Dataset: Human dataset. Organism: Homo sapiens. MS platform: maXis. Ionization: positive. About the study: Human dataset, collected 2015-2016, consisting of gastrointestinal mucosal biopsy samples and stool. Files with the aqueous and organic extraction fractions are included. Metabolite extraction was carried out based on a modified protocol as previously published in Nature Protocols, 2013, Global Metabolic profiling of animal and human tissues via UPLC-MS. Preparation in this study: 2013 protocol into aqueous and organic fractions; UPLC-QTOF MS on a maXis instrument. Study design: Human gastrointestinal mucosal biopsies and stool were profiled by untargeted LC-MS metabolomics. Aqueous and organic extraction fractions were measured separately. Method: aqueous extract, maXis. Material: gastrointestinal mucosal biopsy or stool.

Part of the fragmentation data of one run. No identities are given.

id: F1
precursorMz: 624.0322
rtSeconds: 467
data:
  - [393.9704, 3]
  - [413.9771, 2]
  - [415.9711, 3]
  - [455.9872, 3]
  - [475.9932, 4]
  - [477.9908, 4]
  - [540.0063, 13]
  - [558.0165, 5]
  - [622.0291, 100]
  - [624.0305, 3]

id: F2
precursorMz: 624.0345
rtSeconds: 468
data:
  - [393.9691, 3]
  - [455.9860, 2]
  - [475.9928, 3]
  - [477.9894, 5]
  - [540.0046, 14]
  - [558.0144, 6]
  - [622.0289, 100]
  - [624.0352, 3]

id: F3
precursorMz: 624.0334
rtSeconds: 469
data:
  - [331.9533, 3]
  - [393.9693, 3]
  - [455.9862, 3]
  - [475.9938, 3]
  - [477.9858, 6]
  - [540.0065, 12]
  - [558.0154, 3]
  - [622.0291, 100]
  - [624.0326, 2]

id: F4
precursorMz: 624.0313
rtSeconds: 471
data:
  - [331.9525, 3]
  - [393.9695, 3]
  - [413.9767, 3]
  - [455.9883, 3]
  - [475.9930, 4]
  - [477.9870, 6]
  - [540.0049, 13]
  - [558.0164, 6]
  - [622.0286, 100]
  - [624.0306, 2]

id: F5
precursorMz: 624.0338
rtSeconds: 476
data:
  - [393.9712, 3]
  - [413.9772, 3]
  - [455.9826, 2]
  - [475.9913, 3]
  - [477.9895, 5]
  - [540.0059, 15]
  - [541.0074, 3]
  - [558.0145, 5]
  - [622.0293, 100]
  - [624.0347, 3]

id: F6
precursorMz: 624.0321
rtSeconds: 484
data:
  - [331.9533, 2]
  - [393.9699, 2]
  - [413.9768, 3]
  - [455.9870, 3]
  - [475.9947, 3]
  - [477.9884, 6]
  - [540.0059, 12]
  - [558.0181, 6]
  - [622.0292, 100]
  - [624.0333, 3]

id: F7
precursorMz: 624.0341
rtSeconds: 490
data:
  - [393.9692, 3]
  - [413.9789, 3]
  - [455.9857, 3]
  - [475.9909, 4]
  - [477.9868, 6]
  - [540.0050, 15]
  - [541.0060, 2]
  - [558.0158, 4]
  - [622.0293, 100]
  - [624.0342, 3]

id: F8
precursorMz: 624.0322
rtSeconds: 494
data:
  - [393.9706, 3]
  - [413.9772, 2]
  - [415.9715, 2]
  - [455.9853, 2]
  - [475.9921, 2]
  - [477.9896, 4]
  - [540.0056, 13]
  - [558.0182, 4]
  - [622.0290, 100]
  - [624.0343, 3]

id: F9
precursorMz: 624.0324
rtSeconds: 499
data:
  - [393.9676, 3]
  - [413.9747, 2]
  - [455.9843, 3]
  - [475.9910, 3]
  - [477.9868, 4]
  - [540.0054, 15]
  - [558.0161, 4]
  - [622.0285, 100]
  - [624.0328, 4]

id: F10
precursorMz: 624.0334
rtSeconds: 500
data:
  - [393.9706, 4]
  - [413.9758, 3]
  - [415.9709, 2]
  - [455.9860, 3]
  - [475.9923, 4]
  - [477.9884, 6]
  - [540.0057, 13]
  - [558.0167, 4]
  - [622.0291, 100]
  - [624.0320, 4]

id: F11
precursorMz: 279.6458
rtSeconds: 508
data:
  - [104.1059, 24]
  - [112.9896, 34]
  - [118.9210, 33]
  - [124.9990, 31]
  - [136.9299, 44]
  - [162.9467, 62]
  - [180.9550, 22]
  - [184.0725, 100]
  - [192.9589, 29]
  - [210.9673, 21]

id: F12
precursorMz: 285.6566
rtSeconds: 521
data:
  - [112.9899, 34]
  - [118.9206, 37]
  - [136.9326, 48]
  - [162.9449, 40]
  - [172.9536, 20]
  - [180.9571, 27]
  - [184.0730, 100]
  - [210.9590, 30]
  - [228.9770, 21]
  - [238.1320, 17]

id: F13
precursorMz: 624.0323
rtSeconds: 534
data:
  - [393.9690, 3]
  - [475.9898, 3]
  - [477.9883, 5]
  - [540.0057, 12]
  - [558.0142, 3]
  - [622.0292, 100]
  - [624.0314, 2]

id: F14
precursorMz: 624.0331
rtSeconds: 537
data:
  - [331.9540, 2]
  - [393.9707, 3]
  - [455.9888, 3]
  - [475.9927, 3]
  - [477.9883, 6]
  - [540.0054, 14]
  - [558.0182, 4]
  - [622.0288, 100]
  - [624.0346, 2]

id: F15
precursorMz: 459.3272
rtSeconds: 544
data:
  - [136.9165, 23]
  - [138.9149, 16]
  - [203.9689, 12]
  - [294.9414, 15]
  - [307.3535, 16]
  - [321.2046, 12]
  - [357.9391, 13]
  - [373.1359, 16]
  - [414.8739, 14]
  - [459.3276, 100]

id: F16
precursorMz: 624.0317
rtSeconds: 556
data:
  - [393.9704, 3]
  - [455.9881, 3]
  - [475.9930, 2]
  - [477.9876, 5]
  - [540.0071, 12]
  - [541.0085, 2]
  - [558.0173, 4]
  - [622.0289, 100]
  - [624.0290, 3]

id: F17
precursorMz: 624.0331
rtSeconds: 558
data:
  - [393.9703, 3]
  - [455.9872, 2]
  - [475.9916, 2]
  - [477.9875, 4]
  - [540.0057, 11]
  - [558.0153, 4]
  - [622.0294, 100]
  - [624.0326, 2]

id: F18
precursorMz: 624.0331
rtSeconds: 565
data:
  - [393.9697, 4]
  - [413.9751, 3]
  - [415.9727, 2]
  - [475.9930, 4]
  - [477.9890, 5]
  - [540.0057, 16]
  - [541.0065, 3]
  - [558.0165, 4]
  - [622.0294, 100]
  - [624.0358, 3]

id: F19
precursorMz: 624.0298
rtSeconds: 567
data:
  - [331.9525, 3]
  - [393.9711, 3]
  - [455.9874, 3]
  - [475.9935, 3]
  - [477.9879, 7]
  - [540.0056, 14]
  - [541.0078, 2]
  - [558.0142, 6]
  - [622.0292, 100]
  - [624.0343, 2]

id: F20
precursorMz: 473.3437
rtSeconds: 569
data:
  - [164.9231, 11]
  - [285.1761, 14]
  - [303.1983, 11]
  - [319.1926, 14]
  - [334.1994, 11]
  - [366.7434, 11]
  - [372.8670, 10]
  - [389.0176, 11]
  - [438.7315, 10]
  - [473.3432, 100]

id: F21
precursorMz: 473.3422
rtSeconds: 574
data:
  - [100.9888, 9]
  - [136.9259, 11]
  - [142.9337, 9]
  - [184.0737, 9]
  - [283.9176, 9]
  - [285.1751, 14]
  - [292.1624, 11]
  - [366.9644, 9]
  - [370.8137, 10]
  - [473.3373, 100]

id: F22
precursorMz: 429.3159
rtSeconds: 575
data:
  - [115.9563, 11]
  - [267.1631, 25]
  - [268.2737, 10]
  - [285.1790, 16]
  - [304.1843, 11]
  - [335.0146, 10]
  - [363.3399, 11]
  - [370.1814, 10]
  - [394.2951, 10]
  - [429.3158, 100]

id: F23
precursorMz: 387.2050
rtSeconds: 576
data:
  - [186.9497, 14]
  - [252.9150, 13]
  - [260.8770, 15]
  - [267.1636, 35]
  - [268.1492, 16]
  - [274.8395, 13]
  - [279.9974, 16]
  - [285.1791, 21]
  - [291.1630, 14]
  - [385.2917, 100]

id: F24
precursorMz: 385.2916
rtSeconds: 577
data:
  - [186.9824, 9]
  - [219.0377, 10]
  - [252.9150, 10]
  - [267.1592, 13]
  - [272.9128, 10]
  - [281.3378, 11]
  - [301.0050, 10]
  - [303.1829, 13]
  - [328.2265, 10]
  - [385.2885, 100]

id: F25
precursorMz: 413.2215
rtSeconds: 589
data:
  - [149.0170, 8]
  - [248.0988, 6]
  - [293.1784, 67]
  - [294.1809, 15]
  - [309.7448, 6]
  - [311.1887, 100]
  - [312.1950, 18]
  - [329.1978, 25]
  - [330.1942, 8]
  - [367.2073, 11]

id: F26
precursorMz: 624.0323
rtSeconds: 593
data:
  - [393.9705, 2]
  - [415.9676, 3]
  - [455.9849, 3]
  - [475.9947, 4]
  - [477.9893, 6]
  - [540.0054, 12]
  - [558.0154, 5]
  - [622.0286, 100]
  - [624.0325, 3]

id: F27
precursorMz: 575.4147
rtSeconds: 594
data:
  - [162.9202, 11]
  - [184.8873, 12]
  - [198.9520, 10]
  - [370.9170, 12]
  - [372.4019, 10]
  - [427.0037, 11]
  - [440.9977, 10]
  - [442.8847, 10]
  - [483.7473, 12]
  - [575.4108, 100]

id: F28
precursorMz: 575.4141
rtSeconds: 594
data:
  - [117.9602, 9]
  - [299.8631, 9]
  - [313.1974, 8]
  - [324.9786, 9]
  - [349.9787, 8]
  - [353.7493, 9]
  - [355.9575, 8]
  - [466.3836, 8]
  - [481.0939, 12]
  - [575.4078, 100]

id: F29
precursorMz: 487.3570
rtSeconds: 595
data:
  - [188.9161, 8]
  - [241.9337, 9]
  - [264.9655, 8]
  - [311.2020, 19]
  - [352.0556, 8]
  - [373.9551, 8]
  - [379.9637, 10]
  - [422.0718, 11]
  - [445.2585, 8]
  - [487.3575, 100]

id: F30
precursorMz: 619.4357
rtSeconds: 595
data:
  - [331.9536, 11]
  - [393.9695, 20]
  - [413.9754, 17]
  - [415.9708, 19]
  - [455.9891, 27]
  - [475.9921, 18]
  - [477.9883, 40]
  - [540.0051, 100]
  - [558.0176, 28]
  - [619.4377, 15]

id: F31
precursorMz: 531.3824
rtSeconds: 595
data:
  - [195.0094, 11]
  - [331.0594, 9]
  - [366.0879, 9]
  - [422.8449, 9]
  - [430.9167, 9]
  - [469.7938, 9]
  - [470.2512, 9]
  - [481.3559, 11]
  - [494.5887, 9]
  - [531.3861, 100]

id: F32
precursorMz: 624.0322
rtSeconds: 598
data:
  - [331.9552, 2]
  - [393.9677, 3]
  - [415.9713, 3]
  - [455.9892, 4]
  - [475.9941, 4]
  - [477.9872, 6]
  - [540.0051, 14]
  - [558.0146, 5]
  - [622.0286, 100]
  - [624.0312, 3]

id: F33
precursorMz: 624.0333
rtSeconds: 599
data:
  - [393.9691, 3]
  - [415.9721, 3]
  - [455.9880, 3]
  - [475.9906, 3]
  - [477.9889, 6]
  - [540.0059, 16]
  - [541.0079, 3]
  - [558.0149, 5]
  - [622.0292, 100]
  - [624.0363, 3]

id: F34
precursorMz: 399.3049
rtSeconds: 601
data:
  - [115.9625, 48]
  - [116.9691, 25]
  - [117.9587, 34]
  - [159.9735, 25]
  - [186.9617, 20]
  - [289.9487, 20]
  - [333.9507, 21]
  - [336.9911, 24]
  - [346.9992, 23]
  - [399.3061, 100]

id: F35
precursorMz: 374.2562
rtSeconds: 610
data:
  - [131.0012, 59]
  - [149.0125, 26]
  - [197.1192, 16]
  - [223.0483, 14]
  - [319.1944, 86]
  - [320.2033, 27]
  - [337.2054, 100]
  - [338.2078, 37]
  - [341.1902, 18]
  - [356.2214, 15]

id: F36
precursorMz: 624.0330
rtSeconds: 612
data:
  - [393.9706, 3]
  - [413.9779, 2]
  - [455.9861, 3]
  - [475.9932, 4]
  - [477.9915, 6]
  - [540.0051, 12]
  - [558.0173, 5]
  - [622.0296, 100]
  - [624.0311, 4]

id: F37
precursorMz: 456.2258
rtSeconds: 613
data:
  - [235.9625, 11]
  - [311.2762, 14]
  - [319.1946, 65]
  - [320.1952, 19]
  - [335.1629, 16]
  - [337.2055, 100]
  - [338.2043, 12]
  - [343.1985, 16]
  - [355.0496, 11]
  - [355.2167, 15]

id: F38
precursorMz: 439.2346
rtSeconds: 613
data:
  - [166.9844, 10]
  - [271.0257, 10]
  - [319.1936, 53]
  - [320.1922, 12]
  - [337.2062, 100]
  - [338.2048, 21]
  - [355.2050, 14]
  - [381.1559, 11]
  - [383.1373, 10]
  - [420.0016, 10]

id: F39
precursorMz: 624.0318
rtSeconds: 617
data:
  - [393.9714, 3]
  - [455.9890, 2]
  - [475.9929, 3]
  - [477.9904, 5]
  - [540.0070, 13]
  - [541.0059, 2]
  - [558.0153, 6]
  - [622.0288, 100]
  - [624.0335, 3]

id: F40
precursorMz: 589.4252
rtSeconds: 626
data:
  - [49.0112, 14]
  - [304.0999, 12]
  - [313.2715, 11]
  - [331.2242, 11]
  - [344.2042, 14]
  - [474.1783, 11]
  - [517.0032, 12]
  - [558.0062, 13]
  - [586.8549, 12]
  - [589.4265, 100]

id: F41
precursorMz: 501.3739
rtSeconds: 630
data:
  - [184.0710, 5]
  - [208.8526, 5]
  - [223.0798, 6]
  - [227.2038, 6]
  - [245.9748, 5]
  - [270.9142, 5]
  - [313.2028, 6]
  - [337.3282, 6]
  - [431.8968, 6]
  - [501.3741, 100]

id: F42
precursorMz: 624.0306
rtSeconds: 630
data:
  - [393.9703, 3]
  - [413.9750, 2]
  - [455.9835, 2]
  - [477.9893, 6]
  - [540.0046, 11]
  - [558.0186, 5]
  - [622.0283, 100]
  - [624.0364, 3]

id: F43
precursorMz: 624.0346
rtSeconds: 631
data:
  - [331.9524, 2]
  - [393.9698, 5]
  - [455.9894, 3]
  - [475.9926, 3]
  - [477.9893, 5]
  - [540.0051, 13]
  - [558.0153, 4]
  - [622.0287, 100]
  - [624.0287, 3]

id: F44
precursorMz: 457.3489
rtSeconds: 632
data:
  - [105.0715, 7]
  - [178.0351, 6]
  - [295.1867, 17]
  - [311.1825, 7]
  - [313.2044, 11]
  - [331.2140, 13]
  - [369.2467, 6]
  - [380.0724, 7]
  - [415.0563, 6]
  - [457.3500, 100]

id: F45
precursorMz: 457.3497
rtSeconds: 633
data:
  - [142.9645, 8]
  - [261.1340, 7]
  - [276.3362, 7]
  - [294.1251, 7]
  - [295.2026, 12]
  - [327.3329, 7]
  - [331.2174, 10]
  - [332.2156, 11]
  - [455.4582, 8]
  - [457.3472, 100]

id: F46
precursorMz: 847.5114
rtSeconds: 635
data:
  - [393.2369, 14]
  - [524.7704, 14]
  - [534.6827, 13]
  - [541.9370, 12]
  - [555.2941, 12]
  - [583.0187, 14]
  - [598.5318, 12]
  - [638.9758, 12]
  - [654.2868, 12]
  - [847.5059, 100]

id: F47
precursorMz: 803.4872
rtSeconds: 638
data:
  - [107.9678, 11]
  - [401.0701, 11]
  - [475.2150, 15]
  - [547.9953, 11]
  - [561.6320, 10]
  - [593.2701, 12]
  - [622.0468, 10]
  - [682.3203, 10]
  - [692.6525, 10]
  - [803.4929, 100]

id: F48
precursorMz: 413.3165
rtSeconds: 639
data:
  - [131.0039, 13]
  - [175.1496, 13]
  - [176.1097, 13]
  - [202.9328, 13]
  - [214.9130, 17]
  - [243.2325, 13]
  - [311.1935, 17]
  - [313.2051, 16]
  - [351.8130, 12]
  - [413.3192, 100]

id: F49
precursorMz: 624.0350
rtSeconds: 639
data:
  - [393.9699, 3]
  - [475.9938, 3]
  - [477.9891, 5]
  - [540.0052, 12]
  - [558.0151, 4]
  - [622.0289, 100]
  - [624.0328, 3]

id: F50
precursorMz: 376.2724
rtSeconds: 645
data:
  - [112.0285, 21]
  - [131.0001, 42]
  - [149.0103, 23]
  - [223.0488, 29]
  - [311.1911, 19]
  - [321.2104, 87]
  - [322.2092, 23]
  - [339.2196, 100]
  - [341.2224, 27]
  - [357.2267, 30]

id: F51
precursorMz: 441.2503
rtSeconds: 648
data:
  - [213.0730, 13]
  - [321.2068, 74]
  - [322.2176, 17]
  - [323.2155, 20]
  - [339.2188, 100]
  - [340.2225, 22]
  - [357.2326, 42]
  - [382.1978, 13]
  - [395.2482, 16]
  - [432.7155, 12]

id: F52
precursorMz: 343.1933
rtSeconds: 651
data:
  - [147.0002, 10]
  - [184.0384, 9]
  - [214.0968, 10]
  - [240.2402, 10]
  - [246.0996, 10]
  - [263.0931, 10]
  - [303.2182, 15]
  - [321.2213, 10]
  - [337.1969, 11]
  - [343.1928, 100]

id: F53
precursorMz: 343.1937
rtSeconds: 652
data:
  - [97.9675, 22]
  - [153.0220, 21]
  - [173.0252, 19]
  - [185.0479, 21]
  - [193.0525, 31]
  - [319.1912, 74]
  - [321.2190, 29]
  - [337.2045, 51]
  - [338.2063, 49]
  - [343.1939, 100]

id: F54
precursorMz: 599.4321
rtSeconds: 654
data:
  - [154.0070, 8]
  - [155.0362, 7]
  - [317.1913, 7]
  - [319.1940, 100]
  - [320.1942, 21]
  - [337.2046, 84]
  - [338.2075, 21]
  - [343.1912, 12]
  - [355.2160, 11]
  - [563.3738, 10]

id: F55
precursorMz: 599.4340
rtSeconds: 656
data:
  - [227.9484, 13]
  - [267.9609, 13]
  - [319.1943, 47]
  - [320.1932, 27]
  - [337.2065, 100]
  - [338.2032, 31]
  - [355.2140, 22]
  - [415.0847, 12]
  - [483.0997, 13]
  - [510.5656, 13]

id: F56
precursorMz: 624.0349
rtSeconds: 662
data:
  - [393.9701, 4]
  - [455.9867, 3]
  - [475.9921, 4]
  - [477.9871, 4]
  - [540.0057, 15]
  - [558.0164, 5]
  - [622.0288, 100]
  - [624.0327, 3]

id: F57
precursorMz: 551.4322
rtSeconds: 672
data:
  - [229.0435, 11]
  - [257.2493, 40]
  - [295.1942, 79]
  - [296.1954, 22]
  - [297.1999, 12]
  - [313.2004, 100]
  - [331.2137, 55]
  - [333.2310, 11]
  - [394.1847, 12]
  - [478.3261, 11]

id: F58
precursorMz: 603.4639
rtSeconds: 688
data:
  - [319.1852, 10]
  - [321.2097, 91]
  - [322.2164, 24]
  - [323.2219, 6]
  - [337.2016, 10]
  - [339.2205, 100]
  - [340.2238, 25]
  - [341.2307, 6]
  - [357.2299, 32]
  - [358.2376, 8]

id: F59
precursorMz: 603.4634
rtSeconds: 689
data:
  - [260.2890, 3]
  - [319.1979, 10]
  - [321.2094, 100]
  - [322.0899, 4]
  - [322.2148, 24]
  - [339.2209, 97]
  - [340.2244, 30]
  - [356.2281, 3]
  - [357.2323, 22]
  - [358.2403, 7]

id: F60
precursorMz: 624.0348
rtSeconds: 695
data:
  - [331.9548, 2]
  - [393.9717, 4]
  - [455.9846, 2]
  - [475.9940, 5]
  - [477.9884, 6]
  - [540.0056, 13]
  - [541.0053, 2]
  - [558.0170, 5]
  - [622.0283, 100]
  - [624.0323, 3]

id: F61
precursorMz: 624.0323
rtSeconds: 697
data:
  - [393.9709, 3]
  - [413.9752, 2]
  - [415.9733, 2]
  - [455.9864, 3]
  - [475.9938, 4]
  - [477.9888, 6]
  - [540.0052, 14]
  - [558.0174, 5]
  - [622.0291, 100]
  - [624.0317, 4]

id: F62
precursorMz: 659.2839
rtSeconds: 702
data:
  - [137.0610, 13]
  - [233.1643, 12]
  - [265.0823, 11]
  - [384.8053, 11]
  - [405.0138, 12]
  - [460.5055, 13]
  - [494.7062, 11]
  - [497.3503, 11]
  - [498.1229, 11]
  - [659.2845, 100]

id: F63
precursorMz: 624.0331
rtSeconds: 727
data:
  - [331.9523, 2]
  - [393.9721, 3]
  - [455.9880, 2]
  - [475.9950, 3]
  - [477.9875, 5]
  - [540.0056, 14]
  - [558.0146, 4]
  - [622.0289, 100]
  - [624.0347, 3]

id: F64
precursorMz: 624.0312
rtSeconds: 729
data:
  - [393.9700, 3]
  - [415.9715, 2]
  - [455.9882, 3]
  - [475.9938, 4]
  - [477.9868, 5]
  - [540.0056, 15]
  - [541.0051, 3]
  - [558.0138, 4]
  - [622.0290, 100]
  - [624.0303, 3]

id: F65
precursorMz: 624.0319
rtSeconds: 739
data:
  - [393.9720, 3]
  - [455.9870, 2]
  - [475.9896, 3]
  - [477.9878, 5]
  - [540.0052, 13]
  - [558.0139, 4]
  - [622.0297, 100]
  - [624.0301, 4]

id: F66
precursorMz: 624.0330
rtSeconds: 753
data:
  - [331.9516, 2]
  - [393.9704, 3]
  - [455.9841, 3]
  - [475.9939, 3]
  - [477.9879, 4]
  - [540.0041, 14]
  - [541.0123, 2]
  - [558.0135, 6]
  - [622.0284, 100]
  - [624.0295, 3]

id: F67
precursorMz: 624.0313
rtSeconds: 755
data:
  - [331.9556, 3]
  - [393.9692, 4]
  - [413.9745, 2]
  - [455.9845, 2]
  - [475.9913, 4]
  - [477.9901, 6]
  - [540.0063, 15]
  - [558.0168, 4]
  - [622.0292, 100]
  - [624.0312, 4]

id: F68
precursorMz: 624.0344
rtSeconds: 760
data:
  - [393.9695, 3]
  - [415.9687, 2]
  - [455.9864, 4]
  - [475.9925, 3]
  - [477.9921, 6]
  - [540.0057, 12]
  - [541.0107, 2]
  - [558.0152, 5]
  - [622.0284, 100]
  - [624.0314, 3]

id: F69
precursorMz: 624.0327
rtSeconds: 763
data:
  - [393.9682, 2]
  - [413.9777, 2]
  - [455.9872, 3]
  - [475.9955, 5]
  - [477.9870, 6]
  - [540.0046, 12]
  - [541.0093, 2]
  - [558.0170, 6]
  - [622.0297, 100]
  - [624.0292, 3]

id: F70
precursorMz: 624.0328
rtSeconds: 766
data:
  - [393.9724, 4]
  - [413.9783, 2]
  - [455.9847, 3]
  - [475.9946, 3]
  - [477.9902, 4]
  - [540.0026, 14]
  - [541.0063, 3]
  - [558.0146, 6]
  - [622.0285, 100]
  - [624.0358, 3]

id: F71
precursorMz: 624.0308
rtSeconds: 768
data:
  - [331.9531, 2]
  - [413.9771, 2]
  - [455.9886, 3]
  - [475.9935, 4]
  - [477.9887, 6]
  - [540.0050, 12]
  - [541.0019, 3]
  - [558.0165, 5]
  - [622.0294, 100]
  - [624.0319, 3]

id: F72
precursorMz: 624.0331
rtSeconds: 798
data:
  - [351.9608, 2]
  - [393.9688, 3]
  - [415.9711, 2]
  - [455.9895, 3]
  - [475.9914, 4]
  - [477.9905, 5]
  - [540.0049, 11]
  - [558.0181, 5]
  - [622.0286, 100]
  - [624.0350, 3]

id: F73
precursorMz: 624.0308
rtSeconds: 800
data:
  - [393.9706, 3]
  - [413.9746, 2]
  - [415.9742, 3]
  - [455.9874, 3]
  - [475.9907, 4]
  - [477.9875, 6]
  - [540.0045, 14]
  - [558.0162, 5]
  - [622.0286, 100]
  - [624.0303, 3]

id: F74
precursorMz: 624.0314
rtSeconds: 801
data:
  - [393.9708, 4]
  - [415.9707, 3]
  - [455.9917, 3]
  - [475.9947, 2]
  - [477.9889, 6]
  - [540.0048, 16]
  - [541.0063, 2]
  - [558.0147, 5]
  - [622.0294, 100]
  - [624.0356, 3]

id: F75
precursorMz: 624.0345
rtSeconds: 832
data:
  - [331.9557, 2]
  - [393.9717, 2]
  - [415.9735, 2]
  - [455.9836, 2]
  - [475.9861, 3]
  - [477.9888, 5]
  - [540.0041, 11]
  - [558.0123, 4]
  - [622.0292, 100]
  - [624.0302, 3]

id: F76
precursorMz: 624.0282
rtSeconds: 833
data:
  - [331.9554, 2]
  - [393.9683, 5]
  - [415.9737, 3]
  - [455.9887, 3]
  - [475.9954, 4]
  - [477.9896, 5]
  - [540.0049, 14]
  - [558.0162, 3]
  - [622.0292, 100]

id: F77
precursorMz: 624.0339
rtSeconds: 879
data:
  - [289.9421, 4]
  - [393.9690, 4]
  - [413.9799, 4]
  - [415.9716, 4]
  - [477.9873, 5]
  - [540.0034, 15]
  - [541.0061, 4]
  - [558.0179, 7]
  - [622.0295, 100]
  - [624.0352, 4]

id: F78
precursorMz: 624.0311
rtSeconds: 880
data:
  - [331.9541, 3]
  - [393.9703, 4]
  - [455.9897, 3]
  - [475.9880, 3]
  - [477.9887, 4]
  - [540.0022, 15]
  - [541.0065, 5]
  - [558.0213, 7]
  - [622.0292, 100]
  - [624.0289, 3]

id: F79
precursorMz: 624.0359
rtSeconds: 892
data:
  - [274.9299, 3]
  - [331.9571, 3]
  - [393.9696, 7]
  - [455.9866, 4]
  - [475.9933, 3]
  - [477.9890, 8]
  - [540.0084, 13]
  - [558.0110, 3]
  - [622.0293, 100]
  - [624.0413, 5]

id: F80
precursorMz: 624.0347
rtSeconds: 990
data:
  - [393.9713, 3]
  - [455.9870, 3]
  - [475.9931, 2]
  - [477.9883, 5]
  - [540.0058, 14]
  - [558.0143, 4]
  - [622.0290, 100]
  - [624.0292, 2]

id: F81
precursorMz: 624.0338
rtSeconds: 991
data:
  - [393.9709, 4]
  - [455.9900, 2]
  - [475.9913, 4]
  - [477.9876, 6]
  - [540.0052, 13]
  - [541.0056, 3]
  - [558.0146, 4]
  - [622.0287, 100]
  - [624.0295, 2]

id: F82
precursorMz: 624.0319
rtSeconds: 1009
data:
  - [393.9693, 3]
  - [415.9702, 3]
  - [455.9854, 2]
  - [475.9919, 3]
  - [477.9869, 5]
  - [540.0051, 13]
  - [541.0067, 2]
  - [558.0150, 4]
  - [622.0282, 100]
  - [624.0324, 3]

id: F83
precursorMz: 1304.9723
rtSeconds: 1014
data:
  - [374.3817, 9]
  - [681.9520, 9]
  - [683.9407, 12]
  - [685.9512, 15]
  - [695.9706, 9]
  - [701.9646, 100]
  - [702.9771, 25]
  - [703.9617, 26]
  - [711.9513, 19]
  - [1304.9596, 23]

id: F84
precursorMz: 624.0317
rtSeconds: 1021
data:
  - [393.9683, 3]
  - [455.9837, 2]
  - [475.9907, 3]
  - [477.9872, 5]
  - [540.0045, 12]
  - [558.0143, 4]
  - [622.0276, 100]
  - [624.0309, 2]
